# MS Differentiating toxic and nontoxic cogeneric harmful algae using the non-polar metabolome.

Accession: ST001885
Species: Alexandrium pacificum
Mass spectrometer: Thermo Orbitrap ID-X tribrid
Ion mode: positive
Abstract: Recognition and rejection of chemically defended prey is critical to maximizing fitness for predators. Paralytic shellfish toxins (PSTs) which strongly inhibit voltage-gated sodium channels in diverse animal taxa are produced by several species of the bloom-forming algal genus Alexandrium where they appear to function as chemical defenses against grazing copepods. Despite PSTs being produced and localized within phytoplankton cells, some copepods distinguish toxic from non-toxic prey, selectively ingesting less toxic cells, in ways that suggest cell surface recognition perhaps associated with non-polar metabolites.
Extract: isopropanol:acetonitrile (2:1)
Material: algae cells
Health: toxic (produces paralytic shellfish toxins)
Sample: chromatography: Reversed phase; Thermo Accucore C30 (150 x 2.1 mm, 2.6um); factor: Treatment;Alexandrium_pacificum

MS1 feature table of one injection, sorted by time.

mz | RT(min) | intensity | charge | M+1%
1201.934 | 9.07 | 1.4e6 | 1 | 83
1028.864 | 9.08 | 3.5e6 | 1 | 75
928.833 | 9.08 | 1.4e6 | 1 | 59
1062.942 | 9.08 | 6.5e5 | 1 | 78
912.838 | 9.09 | 3.9e6 | 1 | 64
1048.927 | 9.09 | 9.1e5 | 1 | 71
982.916 | 9.09 | 6.7e5 | 1 | 81
917.793 | 9.09 | 5.3e5 | 1 | 91
907.773 | 9.10 | 3.4e6 | 1 | 67
972.895 | 9.10 | 3.3e6 | 1 | 67
986.911 | 9.10 | 2.4e6 | 1 | 76
864.802 | 9.10 | 1.2e6 | 1 | 49
1584.218 | 9.10 | 7.0e5 | 1 | 113
996.932 | 9.10 | 5.1e5 | 1 | 89
1022.911 | 9.11 | 3.4e6 | 1 | 75
1036.927 | 9.11 | 2.7e6 | 1 | 73
1072.947 | 9.11 | 7.3e5 | 1 | 79
1158.958 | 9.12 | 6.4e5 | 1 | 88
1199.993 | 9.12 | 5.8e5 | - | -
1098.955 | 9.12 | 5.5e5 | - | -
808.776 | 9.13 | 1.6e6 | 1 | 48
1172.979 | 9.15 | 2.9e6 | 1 | 77
1222.995 | 9.15 | 2.1e6 | 1 | 95
862.822 | 9.15 | 1.9e6 | 1 | 61
787.715 | 9.15 | 1.5e6 | 1 | 56
852.838 | 9.15 | 1.1e6 | 1 | 64
926.817 | 9.15 | 9.9e5 | 1 | 67
866.854 | 9.15 | 8.3e5 | 1 | 70
1044.917 | 9.15 | 7.5e5 | 1 | 68
1227.950 | 9.15 | 5.4e5 | 1 | 99
932.901 | 9.15 | 5.2e5 | 1 | 58
1177.934 | 9.16 | 6.9e5 | 1 | 86
836.807 | 9.17 | 2.6e6 | 1 | 61
1096.948 | 9.17 | 2.5e6 | 1 | 72
1070.932 | 9.17 | 1.7e6 | - | -
1150.986 | 9.17 | 8.8e5 | 1 | 34
1101.903 | 9.17 | 8.2e5 | 1 | 79
920.901 | 9.17 | 6.1e5 | 1 | 66
906.885 | 9.17 | 8.2e5 | 1 | 63
841.762 | 9.17 | 7.1e5 | 1 | 53
1009.820 | 9.17 | 7.0e5 | 1 | 68
1167.026 | 9.17 | 5.6e5 | 1 | 73
1153.934 | 9.18 | 7.4e5 | 1 | 85
1075.888 | 9.18 | 5.6e5 | 1 | 88
834.791 | 9.19 | 2.9e6 | 1 | 69
1071.936 | 9.19 | 1.4e6 | - | -
839.747 | 9.19 | 8.5e5 | 1 | 48
413.266 | 9.20 | 1.6e6 | 1 | 31
1059.835 | 9.20 | 8.2e5 | 1 | 83
888.838 | 9.21 | 1.6e6 | 1 | 56
301.141 | 9.21 | 5.8e5 | 1 | 23
1500.253 | 9.24 | 8.5e5 | 1 | 133
761.621 | 9.24 | 7.3e5 | 1 | 60
954.849 | 9.26 | 1.2e6 | 1 | 67
906.839 | 9.26 | 1.0e6 | - | -
1249.011 | 9.26 | 5.8e5 | 1 | 88
928.833 | 9.28 | 3.2e6 | 1 | 59
1617.449 | 9.28 | 8.6e5 | 1 | 103
808.776 | 9.29 | 1.2e6 | 1 | 61
1405.250 | 9.29 | 5.7e5 | 1 | 100
1739.601 | 9.29 | 1.0e6 | 1 | 123
906.849 | 9.29 | 8.0e5 | 1 | 77
778.765 | 9.29 | 6.0e5 | 1 | 54
1080.895 | 9.30 | 2.7e6 | 1 | 66
1032.911 | 9.30 | 1.7e6 | 1 | 56
1125.982 | 9.30 | 8.7e5 | - | -
910.822 | 9.30 | 8.0e5 | 1 | 65
934.880 | 9.30 | 5.8e5 | 1 | 68
922.880 | 9.31 | 2.2e6 | 1 | 58
936.896 | 9.31 | 1.4e6 | 1 | 70
857.757 | 9.31 | 1.4e6 | 1 | 57
1159.000 | 9.31 | 7.2e5 | 1 | 73
862.823 | 9.31 | 5.2e5 | 1 | 74
1127.919 | 9.32 | 1.1e6 | 1 | 71
1148.979 | 9.33 | 2.6e6 | 1 | 81
806.796 | 9.33 | 1.7e6 | 1 | 51
1076.973 | 9.33 | 1.3e6 | 1 | 77
1074.963 | 9.33 | 1.1e6 | - | -
876.875 | 9.33 | 9.5e5 | 1 | 57
938.854 | 9.33 | 8.6e5 | 1 | 70
1053.903 | 9.33 | 7.4e5 | 1 | 68
1193.042 | 9.33 | 7.2e5 | - | -
1090.990 | 9.33 | 7.0e5 | 1 | 76
890.890 | 9.33 | 6.4e5 | 1 | 68
794.681 | 9.34 | 4.0e6 | 1 | 59
1048.948 | 9.34 | 2.2e6 | 1 | 72
706.650 | 9.34 | 1.1e6 | - | -
974.911 | 9.34 | 9.9e5 | 1 | 64
707.653 | 9.34 | 7.8e5 | 1 | 18
909.788 | 9.34 | 7.6e5 | 1 | 66
1356.238 | 9.34 | 5.3e5 | 1 | 41
1395.266 | 9.35 | 1.5e6 | 1 | 107
962.854 | 9.35 | 1.2e6 | 1 | 81
458.420 | 9.35 | 9.4e5 | 1 | 30
988.927 | 9.35 | 7.3e5 | 1 | 64
1016.901 | 9.36 | 6.3e5 | 1 | 57
1251.026 | 9.37 | 5.6e5 | 1 | 85
1194.045 | 9.37 | 5.3e5 | - | -
1184.958 | 9.38 | 1.9e6 | 1 | 95
1185.016 | 9.38 | 8.0e5 | 1 | 86
1100.979 | 9.40 | 2.3e6 | 1 | 87
1174.995 | 9.40 | 1.2e6 | 1 | 79
940.869 | 9.41 | 3.5e6 | 1 | 63
1129.934 | 9.41 | 1.4e6 | 1 | 74
750.559 | 9.41 | 5.4e5 | 1 | 63
764.574 | 9.41 | 5.3e5 | - | -
1006.880 | 9.41 | 2.7e6 | 1 | 73
1072.948 | 9.41 | 2.2e6 | 1 | 69
1195.057 | 9.41 | 1.0e6 | 1 | 84
935.804 | 9.41 | 9.2e5 | 1 | 64
1209.073 | 9.41 | 8.8e5 | 1 | 63
1098.964 | 9.42 | 2.0e6 | 1 | 74
1000.927 | 9.42 | 1.4e6 | 1 | 59
906.885 | 9.42 | 1.2e6 | 1 | 54
985.820 | 9.42 | 8.7e5 | 1 | 62
1203.026 | 9.42 | 8.6e5 | 1 | 87
1050.943 | 9.42 | 8.6e5 | 1 | 84
1014.942 | 9.42 | 8.2e5 | 1 | 76
1064.958 | 9.42 | 7.8e5 | 1 | 76
841.762 | 9.42 | 7.2e5 | 1 | 52
1177.010 | 9.43 | 4.2e6 | 1 | 77
954.849 | 9.43 | 3.4e6 | 1 | 66
960.932 | 9.43 | 9.6e5 | 1 | 69
974.948 | 9.43 | 6.7e5 | 1 | 76
1181.966 | 9.43 | 5.7e5 | 1 | 112
895.809 | 9.43 | 5.3e5 | 1 | 59
880.869 | 9.44 | 1.5e6 | 1 | 62
894.885 | 9.44 | 1.3e6 | 1 | 51
934.916 | 9.44 | 1.3e6 | 1 | 53
815.747 | 9.44 | 1.1e6 | 1 | 43
948.932 | 9.44 | 8.5e5 | 1 | 74
920.901 | 9.44 | 8.0e5 | 1 | 71
537.524 | 9.44 | 5.4e5 | 1 | 47
869.793 | 9.44 | 5.4e5 | 1 | 53
1155.950 | 9.46 | 1.1e6 | 1 | 84
1221.073 | 9.46 | 7.9e5 | 1 | 95
1201.010 | 9.46 | 5.7e5 | 1 | 88
1235.089 | 9.47 | 6.6e5 | 1 | 80
1303.058 | 9.47 | 6.3e5 | 1 | 106
464.373 | 9.48 | 5.3e5 | - | -
911.804 | 9.50 | 2.5e6 | 1 | 68
1048.948 | 9.50 | 1.2e6 | 1 | 67
1796.667 | 9.50 | 5.2e5 | 1 | 47
976.927 | 9.51 | 4.5e6 | 1 | 69
990.942 | 9.51 | 3.6e6 | 1 | 72
806.796 | 9.51 | 3.4e6 | 1 | 54
1076.979 | 9.51 | 3.3e6 | 1 | 69
1102.995 | 9.51 | 2.8e6 | 1 | 80
1022.932 | 9.51 | 1.0e6 | 1 | 59
1147.058 | 9.51 | 5.7e5 | 1 | 69
1026.942 | 9.51 | 5.5e5 | 1 | 79
1081.935 | 9.51 | 5.1e5 | 1 | 81
1034.927 | 9.52 | 6.1e5 | 1 | 59
885.788 | 9.52 | 5.9e5 | 1 | 61
950.911 | 9.52 | 1.5e6 | 1 | 62
964.927 | 9.52 | 1.1e6 | 1 | 65
1074.964 | 9.52 | 8.2e5 | 1 | 63
932.864 | 9.53 | 3.9e6 | 1 | 72
1319.234 | 9.53 | 3.5e6 | 1 | 103
982.880 | 9.53 | 3.4e6 | 1 | 65
279.159 | 9.53 | 1.2e6 | 1 | 22
1359.266 | 9.53 | 1.2e6 | 1 | 107
668.634 | 9.53 | 1.0e6 | 1 | 37
1421.282 | 9.53 | 8.2e5 | 1 | 105
770.681 | 9.54 | 2.9e6 | 1 | 61
1129.010 | 9.54 | 1.8e6 | 1 | 87
1179.025 | 9.54 | 1.7e6 | 1 | 78
1307.235 | 9.54 | 9.9e5 | 1 | 102
836.728 | 9.55 | 3.6e6 | 1 | 63
1293.219 | 9.55 | 3.0e6 | 1 | 88
371.316 | 9.55 | 1.7e6 | 1 | 22
369.352 | 9.55 | 1.4e6 | 1 | 31
1333.250 | 9.55 | 7.1e5 | 1 | 120
1395.266 | 9.55 | 5.2e5 | 1 | 94
1100.979 | 9.56 | 3.3e6 | 1 | 74
338.342 | 9.56 | 9.1e5 | - | -
1906.807 | 9.56 | 5.7e5 | 1 | 70
1917.803 | 9.56 | 5.7e5 | 1 | 132
1267.203 | 9.57 | 2.0e6 | 1 | 97
1891.788 | 9.57 | 5.6e5 | 1 | 141
1028.958 | 9.58 | 2.3e6 | 1 | 70
1092.989 | 9.58 | 1.8e6 | 1 | 77
1013.851 | 9.58 | 1.8e6 | 1 | 71
984.896 | 9.58 | 1.0e6 | 1 | 75
968.901 | 9.58 | 5.1e5 | 1 | 61
1078.974 | 9.59 | 2.3e6 | 1 | 74
1042.974 | 9.59 | 1.6e6 | 1 | 80
963.835 | 9.59 | 1.2e6 | 1 | 65
838.822 | 9.61 | 4.2e6 | 1 | 50
892.869 | 9.61 | 1.4e6 | 1 | 60
908.901 | 9.61 | 7.6e5 | 1 | 51
922.916 | 9.61 | 6.2e5 | 1 | 57
1060.927 | 9.61 | 5.4e5 | 1 | 67
1105.010 | 9.63 | 2.2e6 | 1 | 74
1131.026 | 9.64 | 2.4e6 | 1 | 77
1076.979 | 9.64 | 1.3e6 | 1 | 77
886.838 | 9.64 | 9.4e5 | 1 | 65
1050.964 | 9.64 | 7.5e5 | 1 | 85
1084.984 | 9.64 | 5.6e5 | 1 | 71
1102.995 | 9.64 | 7.4e5 | 1 | 77
